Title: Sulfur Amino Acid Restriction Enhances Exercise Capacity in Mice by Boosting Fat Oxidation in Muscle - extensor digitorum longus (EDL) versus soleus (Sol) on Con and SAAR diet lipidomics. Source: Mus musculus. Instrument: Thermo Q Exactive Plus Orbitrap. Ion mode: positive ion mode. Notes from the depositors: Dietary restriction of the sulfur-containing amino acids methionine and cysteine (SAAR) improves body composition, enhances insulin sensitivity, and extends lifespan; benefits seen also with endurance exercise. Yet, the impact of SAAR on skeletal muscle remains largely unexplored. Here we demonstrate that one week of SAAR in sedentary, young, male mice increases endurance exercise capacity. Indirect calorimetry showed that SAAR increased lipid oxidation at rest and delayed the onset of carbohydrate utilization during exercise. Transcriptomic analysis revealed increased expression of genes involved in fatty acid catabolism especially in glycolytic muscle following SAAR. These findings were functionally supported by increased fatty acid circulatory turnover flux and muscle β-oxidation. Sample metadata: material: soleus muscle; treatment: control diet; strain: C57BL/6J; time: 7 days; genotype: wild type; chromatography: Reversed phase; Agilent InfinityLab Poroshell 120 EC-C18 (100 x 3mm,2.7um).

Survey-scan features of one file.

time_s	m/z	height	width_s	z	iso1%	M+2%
485	277.216	1.4e6	64	-	-	-
485	351.325	1.1e6	11	1	22	-
485	353.304	8.5e5	24	1	29	-
485	333.314	7.4e5	11	-	-	-
485	966.517	6.7e5	26	1	58	-
485	361.234	6.1e5	8	-	-	-
485	514.410	5.0e5	53	-	-	-
485	258.242	4.5e5	8	-	-	-
485	331.226	4.1e5	53	-	-	-
485	356.352	3.8e5	10	-	-	-
485	391.320	3.6e5	50	-	-	-
485	428.372	3.4e5	15	-	-	-
487	341.304	3.5e6	8	-	-	-
487	485.338	3.1e6	8	1	32	-
487	255.210	2.6e6	11	1	21	-
487	410.347	2.1e6	10	1	18	-
487	542.321	1.8e6	17	1	27	-
487	253.216	1.1e6	43	-	-	-
487	636.386	9.7e5	11	1	36	-
487	478.292	8.5e5	13	1	25	-
487	390.336	6.0e5	15	-	-	-
487	316.226	5.3e5	10	-	-	-
487	416.279	4.9e5	7	-	-	-
487	596.334	4.0e5	10	-	-	-
487	916.517	4.0e5	33	-	-	-
487	314.268	3.8e5	14	-	-	-
488	600.467	3.1e6	10	1	31	-
488	367.320	1.8e6	24	-	-	-
488	313.213	1.1e6	8	-	-	-
488	296.294	9.4e5	11	-	-	-
488	274.224	8.5e5	17	-	-	-
488	286.310	6.8e5	10	-	-	-
488	361.190	5.7e5	11	-	-	-
488	548.274	5.5e5	10	-	-	-
488	702.398	4.5e5	13	-	-	-
488	329.174	4.3e5	10	-	-	-
488	935.531	4.0e5	33	-	-	-
488	415.302	3.7e5	10	-	-	-
488	385.273	3.6e5	11	-	-	-
489	297.278	3.0e6	11	1	20	-
489	502.373	2.5e6	11	1	33	-
489	502.292	1.5e6	11	1	27	-
489	349.309	1.3e6	14	1	20	-
489	365.304	1.1e6	26	1	27	-
489	311.200	9.1e5	8	-	-	-
489	265.194	8.7e5	10	-	-	-
489	484.399	5.5e5	42	1	40	-
489	279.174	5.2e5	8	-	-	-
489	652.381	4.9e5	17	-	-	-
489	507.329	4.7e5	8	-	-	-
489	393.320	4.5e5	10	-	-	-
489	418.273	4.3e5	7	-	-	-
491	444.367	3.0e6	13	1	26	-
491	253.195	2.2e6	15	1	23	-
491	676.417	7.7e5	13	-	-	-
491	746.561	5.3e5	13	-	-	-
491	467.372	5.3e5	13	-	-	-
491	491.253	5.0e5	11	-	-	-
491	354.242	4.2e5	8	-	-	-
491	312.253	3.5e5	7	-	-	-
492	426.641	9.2e5	12	-	-	-
492	570.355	8.8e5	18	1	45	-
492	934.528	8.2e5	29	-	-	-
492	583.363	6.7e5	10	1	42	-
492	722.446	6.1e5	11	1	50	-
492	668.412	5.8e5	8	-	-	-
492	596.355	5.3e5	11	-	-	-
492	626.513	4.9e5	12	-	-	-
492	421.367	3.5e5	11	-	-	-
492	364.320	3.5e5	33	-	-	-
494	631.469	2.2e6	14	1	49	14
494	349.294	1.7e6	10	1	20	60
494	935.625	1.7e6	7	1	61	24
494	851.707	1.3e6	6	1	54	-
494	366.321	9.4e5	10	-	-	-
494	426.636	8.7e5	10	-	-	-
494	426.075	8.3e5	12	-	-	-
494	255.174	7.1e5	21	-	-	-
494	611.395	4.4e5	7	-	-	-
494	790.587	4.3e5	18	-	-	-
494	627.390	4.2e5	8	-	-	-
494	389.266	4.2e5	13	-	-	-
494	405.297	3.6e5	26	-	-	-
494	371.276	3.4e5	7	-	-	-
495	312.362	2.2e6	10	1	21	-
495	458.347	1.9e6	11	1	22	-
495	554.287	1.7e6	7	1	26	-
495	265.252	9.7e5	38	-	-	-
495	597.379	8.9e5	10	1	36	-
495	384.346	6.2e5	18	-	-	-
495	609.379	4.8e5	8	-	-	-
495	530.287	4.2e5	7	-	-	-
495	368.323	4.1e5	28	-	-	-
495	744.443	3.9e5	11	-	-	-
496	315.195	3.5e6	10	1	22	-
496	546.355	2.8e6	17	1	33	-
496	297.184	1.7e6	8	1	18	-
496	704.435	1.2e6	10	1	45	-
496	291.267	1.1e6	14	1	25	-
496	370.214	8.6e5	10	-	-	-
496	918.533	5.4e5	33	-	-	-
496	324.289	5.2e5	12	-	-	-
496	270.193	3.8e5	14	-	-	-
496	517.370	3.8e5	7	-	-	-
496	542.441	3.6e5	74	-	-	-
498	730.566	1.5e6	10	1	45	-
498	380.258	1.4e6	10	1	32	-
498	322.273	8.9e5	15	1	29	-
498	377.304	5.0e5	75	-	-	-
498	430.293	4.8e5	8	-	-	-
499	273.096	3.6e6	10	1	15	-
499	729.454	3.4e6	10	1	43	11
499	827.439	3.3e6	7	1	38	-
499	259.153	3.2e6	8	1	14	-
499	297.159	2.2e6	10	1	18	-
499	441.188	1.2e6	10	-	-	-
499	269.138	1.1e6	8	-	-	-
499	504.352	9.3e5	10	1	25	-
499	594.376	8.9e5	11	1	26	-
499	702.535	7.1e5	12	-	-	-
499	462.305	7.1e5	11	-	-	-
499	921.689	6.0e5	7	-	-	-
499	420.259	5.6e5	7	-	-	-
499	724.498	5.3e5	7	-	-	-
499	466.425	5.1e5	21	-	-	-
500	991.671	3.5e6	7	1	51	14
500	399.357	1.2e6	10	-	-	-
500	305.267	9.8e5	7	-	-	-
500	528.308	4.9e5	14	-	-	-
500	495.985	4.8e5	7	-	-	-
500	334.295	4.6e5	43	-	-	-
502	267.174	1.9e6	11	1	24	-
502	414.321	1.0e6	14	1	24	-
502	500.372	1.0e6	10	1	33	-
502	658.509	9.5e5	14	1	36	-
502	571.237	6.0e5	8	-	-	-
502	534.295	5.6e5	10	-	-	-
502	496.690	5.4e5	10	-	-	-
502	327.250	4.7e5	8	-	-	-
502	419.276	4.5e5	17	-	-	-
502	397.294	4.2e5	11	-	-	-
503	297.242	1.8e6	13	1	18	-
503	538.313	7.3e5	15	-	-	-
503	314.268	6.4e5	8	-	-	-
503	473.344	5.3e5	10	-	-	-
505	379.320	3.1e6	18	1	28	-
505	476.373	2.7e6	10	1	31	-
505	333.276	2.2e6	8	1	23	-
505	475.297	1.2e6	13	1	28	-
505	410.399	7.8e5	8	-	-	-
505	275.273	6.3e5	11	-	-	-
505	251.236	4.6e5	18	-	-	-
505	409.367	3.4e5	8	-	-	-
506	267.210	3.3e6	18	1	19	-
506	285.184	1.5e6	11	1	24	-
506	430.388	6.7e5	10	-	-	-
506	293.283	6.2e5	10	-	-	-
506	386.305	4.5e5	13	-	-	-
506	356.352	4.4e5	8	-	-	-
506	315.230	3.7e5	21	-	-	-
506	452.409	3.4e5	31	-	-	-
507	331.190	3.4e6	10	1	21	-
507	369.383	1.8e6	11	1	24	-
507	622.371	1.2e6	13	1	31	-
507	606.376	9.8e5	15	1	32	-
507	283.263	9.6e5	74	-	-	-
507	400.378	7.2e5	10	-	-	-
507	632.391	6.8e5	10	-	-	-
507	666.433	6.8e5	10	1	40	-
507	490.316	5.4e5	10	-	-	-
507	788.608	3.8e5	10	-	-	-
507	449.362	3.7e5	18	-	-	-
509	646.407	7.6e5	13	1	38	-
509	429.318	7.3e5	10	-	-	-
509	291.195	6.5e5	11	-	-	-
509	624.387	5.2e5	11	-	-	-
509	622.407	5.1e5	13	-	-	-
509	777.543	3.7e5	8	2	105	-
509	608.392	3.5e5	10	-	-	-
510	570.457	1.7e6	13	1	31	-
510	426.393	1.0e6	15	1	27	-
510	407.336	7.3e5	10	-	-	-
510	370.295	7.0e5	11	-	-	-
510	319.299	6.6e5	10	-	-	-
510	341.247	4.8e5	64	-	-	-
510	755.530	4.4e5	8	-	-	-
512	363.286	2.0e6	10	1	19	-
512	363.325	1.5e6	11	1	22	-
512	454.425	1.4e6	13	1	34	-
512	480.441	1.2e6	11	1	33	-
512	482.456	7.8e5	14	1	32	-
512	383.351	7.2e5	10	-	-	-
512	392.313	6.8e5	10	-	-	-
512	361.273	6.7e5	14	-	-	-
512	376.318	6.1e5	10	-	-	-
512	540.366	4.7e5	8	-	-	-
512	733.517	3.8e5	10	2	83	-
513	323.198	3.2e6	15	1	18	-
513	544.337	2.3e6	11	1	26	-
513	313.216	2.2e6	20	1	24	-
513	468.441	2.0e6	13	1	28	-
513	398.362	1.1e6	13	1	23	-
513	706.452	1.0e6	10	1	38	-
513	403.318	9.5e5	11	1	22	-
513	305.282	6.8e5	11	-	-	-
513	330.242	4.8e5	8	-	-	-
513	717.613	3.4e5	11	-	-	-
514	884.528	4.4e5	50	-	-	-
514	564.329	4.4e5	15	-	-	-
516	440.373	2.4e6	11	1	26	-
516	372.229	2.3e6	10	1	23	30
516	269.190	2.1e6	11	1	20	-
516	526.431	2.0e6	13	1	29	-
517	363.310	2.7e6	10	1	19	-
517	271.242	2.6e6	18	1	20	-
517	380.336	2.3e6	10	-	-	-
517	406.367	2.0e6	21	-	-	-
517	400.320	1.0e6	22	1	29	-
517	385.292	8.8e5	10	-	-	-
517	310.237	8.2e5	10	-	-	-
517	265.195	7.5e5	14	-	-	-
517	346.274	5.4e5	14	-	-	-
517	903.542	5.1e5	43	-	-	-
517	465.393	4.4e5	14	-	-	-
517	760.577	4.3e5	11	-	-	-
517	345.240	4.1e5	14	-	-	-
517	490.249	3.6e5	7	-	-	-
517	375.325	3.5e5	13	-	-	-
519	283.205	3.1e6	17	1	24	-
519	329.244	2.6e6	21	1	20	-
519	342.308	1.5e6	32	-	-	-
519	482.419	6.9e5	42	1	28	-
519	393.336	5.9e5	21	-	-	-
519	510.451	5.3e5	20	-	-	-
519	453.393	4.6e5	13	-	-	-
519	689.491	4.2e5	7	2	70	-
520	325.310	8.2e5	13	1	25	-
520	451.378	7.3e5	15	1	25	-
520	411.346	4.1e5	18	-	-	-
520	667.478	4.0e5	10	2	68	-
520	433.328	3.8e5	20	-	-	-
520	552.498	3.6e5	14	-	-	-
521	293.247	3.1e6	25	1	23	-
521	480.308	1.3e6	10	1	23	-
521	902.538	8.9e5	45	-	-	-
521	538.483	8.0e5	15	1	39	-
521	344.315	8.0e5	11	-	-	-
521	690.457	5.9e5	10	1	46	-
521	437.362	4.4e5	62	-	-	-
523	416.336	1.6e6	18	1	20	-
523	480.345	1.5e6	10	1	23	-
523	482.360	1.4e6	10	1	25	-
523	394.367	1.1e6	17	1	25	-
523	380.352	9.7e5	15	1	25	-
523	716.551	6.2e5	10	1	39	-
523	498.415	5.9e5	53	1	31	-
523	407.371	5.4e5	20	-	-	-
523	273.257	3.6e5	10	-	-	-
523	645.465	3.6e5	8	2	74	-
524	482.405	2.3e6	13	1	23	-
524	510.355	2.2e6	11	1	26	-
524	253.252	1.5e6	31	1	18	-
524	650.439	7.2e5	14	1	39	-
524	587.232	3.8e5	8	-	-	-
524	327.289	3.5e5	11	-	-	-
526	299.258	2.2e6	31	1	22	-
526	439.377	2.1e6	13	1	29	-
526	341.266	1.3e6	8	-	-	-
526	456.404	1.3e6	15	1	27	-
526	461.360	6.4e5	14	-	-	-
526	570.472	3.4e5	45	-	-	-
527	319.284	2.4e6	10	1	19	-
527	450.355	1.1e6	10	1	29	-
527	336.310	5.3e5	10	-	-	-
527	886.543	4.6e5	76	1	50	-
527	353.268	4.3e5	13	-	-	-
527	953.506	3.4e5	28	-	-	-
528	393.372	1.1e6	10	1	29	-
528	672.525	1.0e6	11	1	31	-
528	293.208	5.7e5	10	-	-	-
528	395.351	5.6e5	25	1	30	-
528	375.361	5.4e5	10	-	-	-
528	548.371	5.1e5	20	1	32	-
528	433.365	4.5e5	11	-	-	-
528	478.389	4.5e5	20	-	-	-
528	285.242	4.4e5	27	-	-	-
528	726.418	4.1e5	10	-	-	-
528	285.161	3.7e5	8	-	-	-
530	334.237	1.6e6	10	1	21	-
530	333.299	8.4e5	24	1	25	-
530	374.302	6.4e5	10	-	-	-
530	388.105	5.2e5	10	-	-	-
530	672.423	4.8e5	10	1	44	-
530	526.446	4.5e5	41	1	40	-
530	384.383	4.1e5	11	-	-	-
531	350.198	1.7e6	11	-	-	-
531	631.469	9.6e5	7	1	42	-
531	293.174	6.1e5	13	-	-	-
531	952.502	6.1e5	30	-	-	-
531	315.231	4.9e5	8	-	-	-
531	377.232	4.1e5	11	-	-	-
531	556.457	3.4e5	112	-	-	-
533	438.378	2.1e6	14	-	-	-
533	438.297	1.9e6	10	1	22	-
533	664.418	7.6e5	13	1	34	-
533	385.378	4.9e5	10	-	-	-
533	276.172	3.5e5	10	-	-	-
534	281.247	3.1e6	21	1	19	-
534	506.280	3.0e6	10	1	37	-
534	322.167	1.6e6	8	1	18	-
534	409.367	1.3e6	27	1	26	-
534	628.499	1.3e6	13	1	34	-
534	407.351	5.4e5	38	1	31	-
534	391.356	5.2e5	18	-	-	-
534	962.560	4.2e5	42	-	-	-
535	337.252	8.7e5	11	-	-	-
535	333.278	6.4e5	16	-	-	-
535	311.258	6.3e5	8	-	-	-
535	337.191	6.3e5	8	-	-	-
535	920.513	4.3e5	42	-	-	-
535	680.412	3.8e5	20	-	-	-
535	329.268	3.4e5	13	-	-	-
537	704.449	4.7e5	10	1	42	-
538	696.444	4.5e5	8	-	-	-
538	624.387	4.0e5	11	-	-	-
540	339.325	3.2e6	11	1	24	-
540	323.294	2.7e6	11	1	22	-
540	584.473	1.7e6	11	1	29	-
540	394.352	1.3e6	11	-	-	-
540	267.268	1.1e6	60	-	-	-
540	337.310	5.4e5	30	1	31	-
540	311.200	5.1e5	10	-	-	-
540	265.195	4.9e5	10	-	-	-
540	340.393	4.8e5	11	-	-	-
540	251.179	4.4e5	14	-	-	-
541	313.215	1.2e6	16	1	17	-
541	251.046	9.8e5	8	-	-	-
541	338.269	6.1e5	10	-	-	-
541	343.224	4.4e5	10	-	-	-
543	704.436	1.6e6	8	1	38	-
543	690.457	1.0e6	11	1	40	-
543	297.278	7.2e5	46	1	24	-
543	259.169	7.1e5	13	-	-	-
543	377.326	6.2e5	13	-	-	-
543	315.232	5.6e5	18	-	-	-
543	524.467	5.2e5	35	1	38	-
543	298.274	4.5e5	8	-	-	-
543	709.392	4.2e5	8	-	-	-
543	512.467	3.7e5	14	-	-	-
543	750.442	3.5e5	6	-	-	-
544	608.392	3.2e6	16	1	31	7
544	421.367	1.7e6	24	1	29	-
544	357.278	1.1e6	21	1	23	-
544	355.263	7.5e5	67	1	25	-
544	508.472	7.0e5	24	1	28	-
544	512.431	5.7e5	63	1	32	-
544	472.399	4.5e5	17	1	32	-
544	494.456	3.5e5	24	-	-	-
544	582.340	3.5e5	10	-	-	-
545	540.447	1.7e6	14	1	32	-
545	464.313	1.3e6	10	1	26	-
545	277.213	1.2e6	10	-	-	-
545	426.394	7.5e5	25	-	-	-
545	255.231	5.4e5	14	-	-	-
547	604.360	6.6e5	11	1	36	-
547	654.397	6.6e5	11	1	39	-
547	822.499	4.4e5	8	1	46	-
548	341.208	4.4e5	10	-	-	-
548	337.346	4.1e5	11	-	-	-
550	325.213	1.5e6	14	1	18	-
550	402.336	7.6e5	15	1	27	-
550	622.407	5.0e5	14	1	32	-
550	324.232	3.6e5	7	-	-	-
551	362.185	2.2e6	10	1	26	-
551	333.315	8.0e5	14	1	23	-
551	562.326	5.0e5	8	-	-	-
551	427.389	4.9e5	8	-	-	-
551	694.428	4.6e5	10	1	41	-
551	784.577	4.5e5	18	1	43	-
551	450.430	3.7e5	10	-	-	-
551	670.509	3.4e5	10	-	-	-
552	442.388	2.4e6	23	1	27	-
552	420.331	2.1e6	10	1	22	-
552	804.488	6.9e5	10	1	53	-
552	644.391	5.6e5	10	1	41	-
552	425.287	5.5e5	10	-	-	-
552	379.237	4.6e5	8	-	-	-
554	566.345	3.2e6	15	1	29	5
554	496.420	2.4e6	11	1	29	-
554	468.441	7.4e5	22	-	-	-
554	282.279	3.6e5	8	-	-	-
555	315.174	1.3e6	10	1	26	-
555	650.402	8.7e5	13	1	37	-
555	414.357	7.4e5	13	-	-	-
555	389.268	5.9e5	10	-	-	-
555	660.423	5.6e5	10	1	41	-
555	480.404	5.4e5	10	-	-	-
555	769.546	3.9e5	10	2	97	-
555	280.263	3.7e5	13	-	-	-
557	355.283	3.6e6	10	1	21	-
